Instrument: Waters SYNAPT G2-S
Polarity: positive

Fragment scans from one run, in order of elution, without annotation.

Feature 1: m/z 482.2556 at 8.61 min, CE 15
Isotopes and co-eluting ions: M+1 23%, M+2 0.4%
133.0768 15
159.0372 28
185.8873 33
215.0323 22
227.9702 17
278.9021 25
279.0809 20
310.9128 24
311.1595 17
322.8674 15
336.8593 17
348.7968 27
361.3139 25
382.0268 17
391.1905 26
429.7180 17
445.7882 21
448.7717 16
453.4416 19
454.8965 22
465.7549 19
482.2576 100

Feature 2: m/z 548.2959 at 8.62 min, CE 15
150.0524 47
158.1123 100
171.1232 74
214.0568 55
232.9668 47
267.2225 83
283.2575 45
290.2535 51
294.2199 57
343.2142 83
344.8211 43
382.8348 55
390.7220 43
393.9905 51
396.9496 40
404.3652 45
418.3367 62
425.7440 70
465.2455 64
477.3874 89
478.4093 45
511.6758 81

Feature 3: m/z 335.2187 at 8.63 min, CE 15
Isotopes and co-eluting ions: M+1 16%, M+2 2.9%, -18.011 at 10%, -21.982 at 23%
112.0400 14
129.0690 18
139.0594 32
140.9865 14
158.0581 14
196.0398 17
202.8611 21
216.0876 17
229.1678 11
238.1188 16
265.1165 29
268.1563 21
282.0130 16
295.1443 21
298.2200 17
298.8278 15
319.1617 12
335.2180 100

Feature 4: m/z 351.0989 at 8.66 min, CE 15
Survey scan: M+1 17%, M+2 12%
111.0486 27
125.1444 28
136.1013 28
137.9760 18
138.0172 45
149.0901 100
152.9198 17
173.0664 37
193.1938 35
234.7529 58
270.7538 24
281.1009 19
285.0106 17
286.1715 23
299.1392 20
308.7643 30
311.3823 24
336.6902 19
339.3071 28

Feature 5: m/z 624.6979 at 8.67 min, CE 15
185.1692 5
200.8610 4
219.0959 6
350.7589 4
382.8350 5
402.8484 6
444.7621 5
487.0046 4
489.1836 6
489.8159 5
491.3165 8
520.3292 6
539.0681 4
552.0394 6
554.1130 4
580.6671 5
581.3333 6
581.6619 6
595.3369 6
602.0172 7
604.1517 8
624.7022 100

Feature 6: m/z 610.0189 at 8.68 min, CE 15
153.0700 3
217.0788 4
225.0492 4
229.2497 3
252.8775 4
281.0495 4
291.8588 3
309.1618 4
404.9086 3
418.4930 3
460.9654 4
506.0382 4
521.9489 4
532.1641 3
550.6715 3
551.3237 6
551.4122 3
558.6497 3
560.9715 3
566.3303 7
568.3125 4
610.0221 100

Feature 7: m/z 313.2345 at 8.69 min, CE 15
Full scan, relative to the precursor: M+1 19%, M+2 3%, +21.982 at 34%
111.1350 39
128.0588 33
142.0773 30
158.0980 43
188.1059 100
191.0846 37
202.0274 46
232.0870 52
253.0363 39
254.2488 61
268.2673 35
282.0533 41
285.1341 33
313.2340 43

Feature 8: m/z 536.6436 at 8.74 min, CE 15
133.0874 12
204.1019 11
216.9176 9
224.0306 4
249.0836 4
281.0487 5
282.0493 8
284.9459 5
368.8115 5
378.7529 4
384.7573 5
406.0019 8
452.4566 8
466.2428 6
469.1573 7
469.2751 6
482.7646 5
485.2674 6
490.2921 8
496.0673 8
511.3496 13
536.6409 100

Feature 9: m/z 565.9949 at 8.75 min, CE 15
158.9645 23
187.9693 17
226.9490 13
235.9552 8
244.8877 10
260.0010 7
260.8635 9
301.1428 17
311.3112 9
327.0956 7
344.8160 7
403.7575 7
408.1537 10
413.2649 7
444.7621 8
486.1116 6
496.7774 7
500.7489 6
516.6761 8
518.5984 19
551.7623 6
565.9938 100

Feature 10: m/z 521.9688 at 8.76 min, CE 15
144.9373 20
163.0329 36
180.8932 27
182.8981 49
184.8867 28
188.9584 69
252.8792 89
287.1452 21
289.3633 25
304.8632 21
349.2108 23
352.1558 21
362.2174 46
388.8635 38
406.8344 25
407.8313 29
480.5869 45
485.7246 95
489.8418 65
507.4872 20
521.9655 82
521.9753 100

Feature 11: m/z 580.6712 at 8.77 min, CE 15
107.9679 15
180.9180 48
184.8871 14
301.1389 88
301.1451 37
302.1401 45
302.1455 51
303.1501 12
371.1837 14
380.8605 15
383.7107 17
390.8514 20
400.3199 12
431.2786 15
441.1665 14
448.7734 14
454.3166 13
463.7562 28
518.8007 12
527.8257 12
536.4554 20
580.6657 100

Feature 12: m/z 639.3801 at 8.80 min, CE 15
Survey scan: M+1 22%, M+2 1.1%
168.2195 1
216.0487 1
243.1204 1
362.8269 2
375.1953 1
447.7651 1
452.2986 1
463.7902 1
471.7498 1
480.8739 1
507.2761 1
509.2792 1
510.2293 2
525.2418 1
542.3257 1
551.6719 1
559.3109 1
594.2899 1
596.3231 1
617.6831 2
623.9108 1
639.3806 100

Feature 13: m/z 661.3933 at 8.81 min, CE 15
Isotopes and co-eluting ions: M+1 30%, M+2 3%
215.1432 4
252.8745 5
268.8633 5
303.1426 5
322.8601 4
335.1407 3
344.8445 4
395.9884 3
439.7489 6
446.7429 4
472.7140 4
500.7987 3
537.2856 4
551.3580 5
565.2488 3
573.7567 4
638.7047 6
643.6982 4
651.8218 5
655.3451 3
661.3862 100
661.3975 97

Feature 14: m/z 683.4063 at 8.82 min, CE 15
183.1021 2
284.8523 2
374.0807 2
417.7377 2
436.0934 3
456.9592 3
489.7518 4
512.9352 3
524.1895 2
536.5194 4
552.7257 3
558.0690 2
562.6962 3
597.3109 3
610.4351 3
620.8276 3
627.6110 3
644.8978 3
660.0220 4
670.8630 3
673.4219 3
683.4077 100

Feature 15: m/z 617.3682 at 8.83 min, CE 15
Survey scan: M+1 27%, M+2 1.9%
128.0298 2
128.9534 3
141.1360 4
264.7670 2
292.9249 3
332.1787 2
369.9101 5
380.8276 2
406.2156 2
433.2072 3
444.7805 3
456.5025 2
476.1989 2
481.7642 5
482.0916 2
532.7521 3
543.0969 2
557.0349 3
562.3885 3
588.3231 2
617.3662 100
617.3766 45

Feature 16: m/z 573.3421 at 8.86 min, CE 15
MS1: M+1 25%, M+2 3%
132.0210 7
212.1667 9
222.9093 8
238.8840 7
249.9326 8
295.1886 16
304.8555 15
324.9976 7
375.8199 8
394.0251 7
401.2634 7
413.7901 7
416.7142 7
417.6984 7
422.0639 7
510.2763 7
515.3109 7
516.9904 7
518.4545 7
547.2614 8
569.4250 11
573.3408 100

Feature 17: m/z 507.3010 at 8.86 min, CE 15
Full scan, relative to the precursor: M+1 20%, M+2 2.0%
155.0692 2
192.9338 1
215.0898 1
227.0829 1
229.0833 1
288.1461 1
300.8334 1
309.6896 1
317.6661 2
318.3238 1
320.9857 1
346.7305 1
375.1989 1
423.6776 1
428.1654 1
443.3848 2
456.8463 1
463.2408 1
463.2558 1
465.2454 1
496.9810 1
507.3018 100

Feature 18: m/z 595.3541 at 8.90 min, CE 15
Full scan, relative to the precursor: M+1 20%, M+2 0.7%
184.8902 25
256.8889 26
291.9899 9
304.8536 16
324.8664 10
339.1552 10
376.4166 11
391.8590 11
393.1494 13
407.2181 12
431.4504 13
475.1259 10
507.2673 12
509.1453 13
509.5936 21
513.4027 23
520.7256 10
521.0512 11
563.6351 18
573.3276 16
574.3325 39
595.3557 100

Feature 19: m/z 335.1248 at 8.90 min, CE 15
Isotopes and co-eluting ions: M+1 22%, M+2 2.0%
125.9406 100
143.0087 76
162.8637 36
164.0685 33
179.0699 52
189.0015 64
196.0856 42
221.1221 62
237.2394 36
251.1260 33
269.1271 52
276.1949 33
295.1367 48
301.1164 36

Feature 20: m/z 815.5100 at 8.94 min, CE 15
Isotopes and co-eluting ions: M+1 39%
302.1322 1
304.7265 1
326.0844 1
440.7933 1
484.6922 1
505.8303 1
509.2819 1
539.1309 1
599.1303 1
601.6076 1
660.9573 1
677.8672 1
696.3403 1
696.4153 1
729.3866 1
735.9203 1
752.6573 1
753.0210 1
759.0142 1
766.7727 1
782.0406 1
815.5114 100

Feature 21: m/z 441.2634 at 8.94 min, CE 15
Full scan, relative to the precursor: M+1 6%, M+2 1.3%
158.9482 14
160.9826 19
184.9450 28
222.9047 15
224.9055 15
235.9855 21
243.1205 15
286.8653 16
300.2361 25
309.2082 18
345.3690 16
357.7455 24
392.6960 15
425.2238 18
431.8841 15
441.2599 100
441.2698 39

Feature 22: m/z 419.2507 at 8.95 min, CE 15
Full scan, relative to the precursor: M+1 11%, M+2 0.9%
136.0401 59
150.1272 84
201.9727 35
210.0563 31
227.1968 84
244.8878 37
245.1204 80
262.7687 37
294.1365 35
297.0172 43
321.1432 61
323.1242 57
342.2672 53
354.1417 74
361.1978 41
376.8375 64
381.1566 64
386.0922 55
386.8010 100
386.8088 86
390.0374 37
410.3522 43

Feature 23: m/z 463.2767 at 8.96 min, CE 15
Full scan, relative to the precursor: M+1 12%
162.9408 5
184.8904 12
199.0901 8
241.1198 6
251.2370 9
262.8643 8
273.0334 11
288.1447 6
295.9942 5
308.2177 6
319.1872 5
320.2188 5
330.1461 6
374.2876 6
377.1954 5
380.8168 5
385.1767 11
386.8050 10
386.8134 6
387.8006 8
407.2093 8
463.2745 100

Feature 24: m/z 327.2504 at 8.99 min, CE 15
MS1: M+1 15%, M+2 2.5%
107.0490 10
117.0698 11
154.0732 24
157.0637 16
163.0361 14
173.0419 14
184.8913 16
187.1074 14
188.0728 16
196.0795 17
199.0575 14
218.1102 24
261.1499 19
268.2600 18
282.9371 27
292.0827 11
309.2386 19
327.2456 56
327.2549 100

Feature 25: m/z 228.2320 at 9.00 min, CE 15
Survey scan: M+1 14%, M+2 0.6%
128.0610 33
135.1037 34
149.0793 67
151.0427 100
171.0746 30
185.0948 49
188.1137 28
198.1157 36
228.2327 28

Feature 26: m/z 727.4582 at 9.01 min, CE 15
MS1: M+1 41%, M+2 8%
142.9404 1
184.0733 1
241.1075 2
367.3703 2
377.8019 2
390.9803 1
425.4071 1
443.4400 1
455.0571 2
482.2326 1
489.2704 2
489.7896 1
501.1902 1
507.2817 2
511.5123 2
551.3364 1
563.7027 1
636.5927 1
671.8264 2
694.1788 2
701.3958 1
727.4586 100

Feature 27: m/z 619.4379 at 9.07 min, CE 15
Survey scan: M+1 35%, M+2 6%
194.0500 1
224.8653 1
230.1779 1
231.0630 1
344.8458 1
350.3775 1
368.3198 1
396.9265 1
402.1706 1
445.3408 1
518.5331 1
531.0732 1
549.3530 1
564.7714 1
567.2231 1
567.6166 1
575.7470 1
586.2914 1
600.9250 1
611.0393 1
617.9357 1
619.4367 100

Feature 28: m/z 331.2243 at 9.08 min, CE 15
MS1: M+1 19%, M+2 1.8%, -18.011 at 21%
118.9686 29
120.0901 61
136.0635 36
160.1102 34
174.1669 65
197.9787 53
205.0797 34
261.1460 32
276.2980 65
291.2243 29
331.2231 100

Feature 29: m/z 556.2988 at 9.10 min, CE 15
113.0609 70
135.0037 43
158.9618 70
213.0081 52
217.0764 39
221.9971 48
222.9065 48
287.1597 39
311.9308 98
325.2118 96
330.2872 100
378.8738 78
388.0604 48
401.2635 52
418.2958 52
419.1782 74
426.2821 43
438.5288 48
464.7899 39
470.8136 37
475.8139 41
520.8001 37

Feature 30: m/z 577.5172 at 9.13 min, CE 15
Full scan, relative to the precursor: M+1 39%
121.0987 6
146.8234 5
149.1320 6
243.0338 5
312.8791 5
314.1424 5
321.2224 5
349.7479 5
393.7896 10
397.7686 5
409.2888 7
410.2468 5
418.7821 5
435.2204 5
444.1318 5
466.3895 5
468.2602 5
530.4220 5
541.1320 6
546.2620 10
555.6874 5
577.5156 100

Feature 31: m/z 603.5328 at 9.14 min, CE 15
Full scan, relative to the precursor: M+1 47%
109.1048 10
135.1189 16
163.1490 15
210.0821 10
265.2469 15
273.1781 10
329.2488 10
330.2731 11
339.2849 17
372.8407 9
382.8263 11
400.3986 8
410.0523 12
421.1571 12
426.0287 11
432.4898 13
459.1955 12
557.8781 9
558.6796 10
592.2302 9
603.5278 100
603.5375 66

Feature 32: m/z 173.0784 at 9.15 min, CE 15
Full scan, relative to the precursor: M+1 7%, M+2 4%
105.0696 38
109.9182 27
122.0805 100
129.0718 39
146.0722 44
160.0992 36
171.1001 61

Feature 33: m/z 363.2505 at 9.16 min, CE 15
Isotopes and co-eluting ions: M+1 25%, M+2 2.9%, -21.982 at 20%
105.0739 27
108.0740 29
134.0985 27
137.1306 27
186.0152 39
216.0970 27
231.0876 24
256.0304 24
287.6860 31
303.1708 76
312.3636 21
322.2316 27
323.2225 100
326.8382 21
335.2684 33
344.3065 20
348.1671 27
363.2474 20

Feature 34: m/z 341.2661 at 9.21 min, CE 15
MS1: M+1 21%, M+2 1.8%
139.1150 2
162.0519 2
184.1683 3
184.8876 3
194.0738 3
209.1000 2
231.0319 4
280.2645 2
289.1417 2
301.0720 2
326.8422 4
341.2658 100

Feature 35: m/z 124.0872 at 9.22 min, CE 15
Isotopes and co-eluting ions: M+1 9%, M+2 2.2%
124.0865 100

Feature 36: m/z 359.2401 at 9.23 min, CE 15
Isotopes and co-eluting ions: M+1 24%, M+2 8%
119.0839 4
160.1115 5
226.9184 4
233.1152 3
251.0478 3
259.1143 3
261.1183 3
280.0695 3
282.8772 3
298.0675 4
300.7511 3
301.1423 5
316.1949 4
322.2198 5
342.8401 3
343.2266 5
343.3157 4
359.2396 100

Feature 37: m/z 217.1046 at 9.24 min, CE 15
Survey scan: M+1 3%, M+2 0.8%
102.0485 42
115.0547 35
116.0592 32
118.0673 23
119.0857 30
128.0610 56
138.9613 47
146.0697 24
163.0338 29
173.1071 42
189.0900 35
201.1138 23
202.1100 35
217.1073 100

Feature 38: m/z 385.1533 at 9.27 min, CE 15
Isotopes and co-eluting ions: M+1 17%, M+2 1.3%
117.0706 63
183.9576 43
184.8880 51
200.1416 54
202.8797 43
225.7740 100
239.1814 69
244.0992 60
245.0995 51
248.2995 100
257.2075 57
258.1365 60
262.1442 63
277.1234 63
278.0859 74
287.2588 63
322.2527 43
328.1340 94
332.6584 83
343.9843 46
359.9744 77
372.9016 74

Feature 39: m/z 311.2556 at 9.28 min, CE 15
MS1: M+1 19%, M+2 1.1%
104.0480 17
148.0880 15
149.1872 15
180.0860 26
182.0977 43
198.0889 16
210.1312 33
239.1740 18
241.9963 16
253.1501 32
281.0501 17
311.2547 100

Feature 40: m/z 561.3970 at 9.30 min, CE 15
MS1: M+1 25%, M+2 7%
102.9762 8
120.8926 20
221.0048 10
242.8475 18
251.1772 9
261.2286 8
277.0579 10
281.2940 8
288.0553 11
291.0512 9
329.2727 11
343.8356 10
350.1288 8
355.1419 10
446.7918 9
449.1390 20
476.2948 13
503.2465 11
527.3882 9
531.8580 10
559.6669 12
561.3929 100

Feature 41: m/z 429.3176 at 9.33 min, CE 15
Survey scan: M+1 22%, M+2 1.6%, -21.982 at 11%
134.0343 3
158.9646 9
165.0234 3
173.8901 3
191.9088 3
196.8177 5
236.7916 4
272.9477 3
285.9421 5
306.8331 4
314.0920 3
315.1231 3
329.2633 4
335.2109 3
352.2459 4
371.1718 4
391.3831 6
401.0665 4
405.7150 6
409.9902 4
411.4961 5
429.3198 100

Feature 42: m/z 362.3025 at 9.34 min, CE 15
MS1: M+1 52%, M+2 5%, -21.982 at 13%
110.0849 35
120.9233 41
192.8273 37
247.1644 37
263.0170 28
265.0963 28
302.8801 100
305.2368 26
305.8524 31
307.1625 44
321.1732 33
321.1947 26
322.0669 43
323.2776 31
326.2506 30
344.2639 48
347.8944 46
362.3045 74

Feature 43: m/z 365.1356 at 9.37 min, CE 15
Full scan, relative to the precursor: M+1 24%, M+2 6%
132.0765 33
168.9718 37
186.9100 65
202.8869 100
240.1375 33
268.1848 59
274.2205 65
319.3196 39
324.3301 57
350.2345 39
350.2502 54
365.1302 75
365.1387 42

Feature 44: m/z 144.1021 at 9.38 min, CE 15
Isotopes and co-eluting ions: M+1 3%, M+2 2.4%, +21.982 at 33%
143.0737 19
144.0818 44
144.1023 100

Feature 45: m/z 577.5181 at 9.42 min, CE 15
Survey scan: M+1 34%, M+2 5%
134.1053 9
184.8866 10
217.0814 12
239.2356 11
262.9025 11
287.1946 9
304.7961 11
331.0598 9
337.0316 13
373.2343 19
388.1812 13
411.1368 18
419.2241 10
426.3307 9
447.3049 12
455.3337 9
465.1553 16
505.3471 14
529.0167 9
562.6649 11
573.8778 15
577.5165 100

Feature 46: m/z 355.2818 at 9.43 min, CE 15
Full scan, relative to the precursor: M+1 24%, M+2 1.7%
100.0789 7
193.0172 7
213.8442 6
217.1167 7
227.1449 4
228.1849 4
231.1156 7
260.0052 11
270.1761 5
328.1133 4
350.7294 6
355.2815 100

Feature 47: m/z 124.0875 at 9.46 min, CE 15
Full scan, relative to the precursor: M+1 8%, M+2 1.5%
105.6706 46
107.0608 46
108.6457 60
124.0852 100

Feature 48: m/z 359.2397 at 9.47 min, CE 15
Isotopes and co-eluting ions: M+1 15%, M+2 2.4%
140.1029 4
153.0292 4
153.9488 3
180.8836 3
185.1123 5
206.9367 5
240.2631 5
258.0653 4
260.2009 4
268.2992 7
275.1569 3
319.2596 10
327.2138 8
343.2178 4
359.2383 100
359.2443 61

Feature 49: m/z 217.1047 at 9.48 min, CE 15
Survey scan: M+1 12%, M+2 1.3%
120.0422 30
143.0734 72
143.0856 57
148.0868 27
150.0265 43
150.0397 25
171.0917 37
175.0999 35
177.1392 52
188.1192 40
189.1163 27
192.1150 68
217.1052 100

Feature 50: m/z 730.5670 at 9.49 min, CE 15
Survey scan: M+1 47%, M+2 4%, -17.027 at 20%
128.9515 65
232.1999 42
238.9570 35
244.8923 40
300.1180 42
383.1680 54
411.3032 50
460.1975 52
524.2267 46
630.2444 29
641.4891 31
663.4568 33
687.4691 52
702.4099 50
713.5400 100
725.2862 69
730.5718 75

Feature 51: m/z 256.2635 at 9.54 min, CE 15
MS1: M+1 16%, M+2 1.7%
130.0398 40
133.0891 51
134.0607 45
154.1375 40
160.0767 77
167.0732 34
168.0683 47
174.1020 30
185.0961 34
209.1261 30
223.2720 100
224.2201 32
227.1570 34
238.2314 62
242.1284 36
243.0168 38
256.2654 51

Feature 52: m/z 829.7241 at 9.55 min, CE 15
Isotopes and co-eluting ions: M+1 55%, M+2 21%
171.8998 8
322.3903 14
378.0982 6
427.2419 5
444.7902 4
472.9634 8
497.5554 5
513.4496 5
538.0503 4
540.7415 6
541.8998 4
551.4882 5
552.4929 5
552.5134 7
573.4825 7
620.4296 15
633.6674 5
638.4614 5
732.3387 5
752.6976 4
757.8644 7
829.7241 100

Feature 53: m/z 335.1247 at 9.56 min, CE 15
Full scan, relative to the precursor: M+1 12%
104.0466 80
109.1012 46
125.1088 89
131.0596 46
155.0622 45
157.9626 94
172.0873 83
212.2046 60
228.1478 63
254.7362 57
333.0832 100

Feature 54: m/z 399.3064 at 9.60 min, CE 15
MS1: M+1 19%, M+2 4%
120.0062 1
123.0399 1
150.1310 1
152.1597 2
191.1093 1
217.0072 2
229.0567 3
245.2603 2
252.2075 1
259.7972 1
263.0845 3
278.1782 2
311.2939 1
315.1890 2
331.0674 2
337.8173 1
338.8411 3
361.2780 2
363.1830 2
365.1039 1
372.2645 1
399.3080 100

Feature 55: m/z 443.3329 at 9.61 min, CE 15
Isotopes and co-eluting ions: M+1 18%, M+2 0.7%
203.0687 13
259.0909 15
280.2483 35
331.1224 24
364.3885 14
403.1746 16
409.8160 49
427.0688 12
443.3349 100

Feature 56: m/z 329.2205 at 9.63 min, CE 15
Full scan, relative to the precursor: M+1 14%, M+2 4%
148.0460 41
185.0838 41
185.1184 100
230.0938 46
234.0892 68
240.2693 57
283.2827 41

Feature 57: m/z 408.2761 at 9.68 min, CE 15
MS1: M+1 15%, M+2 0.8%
107.0879 47
179.1023 53
216.9237 100
226.0188 39
305.1401 53
309.2075 39
343.2191 42
366.2755 61
375.1774 92
393.1616 81
408.2722 97

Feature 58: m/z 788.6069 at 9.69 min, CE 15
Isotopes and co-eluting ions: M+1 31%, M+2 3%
226.9464 100
505.4214 38
518.9515 38
535.2351 46
586.3606 38
673.8354 46
676.5079 64
716.4312 64
759.6660 38
760.3531 85
788.6050 49

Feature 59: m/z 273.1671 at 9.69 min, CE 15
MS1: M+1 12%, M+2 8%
116.0577 23
124.0890 28
129.0448 10
130.0632 12
134.0738 11
135.1061 20
142.0793 10
144.0809 15
146.0948 11
149.1147 26
172.0757 14
176.1439 9
214.0966 12
221.1023 12
230.1429 28
239.1240 13
273.1645 100

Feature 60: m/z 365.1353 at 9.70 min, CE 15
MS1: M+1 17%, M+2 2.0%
132.0799 53
133.1012 39
174.0977 76
202.1073 55
211.1236 63
232.1752 100
239.1281 58
251.0539 50
280.1111 37
295.1607 42
309.1989 74
365.1360 74
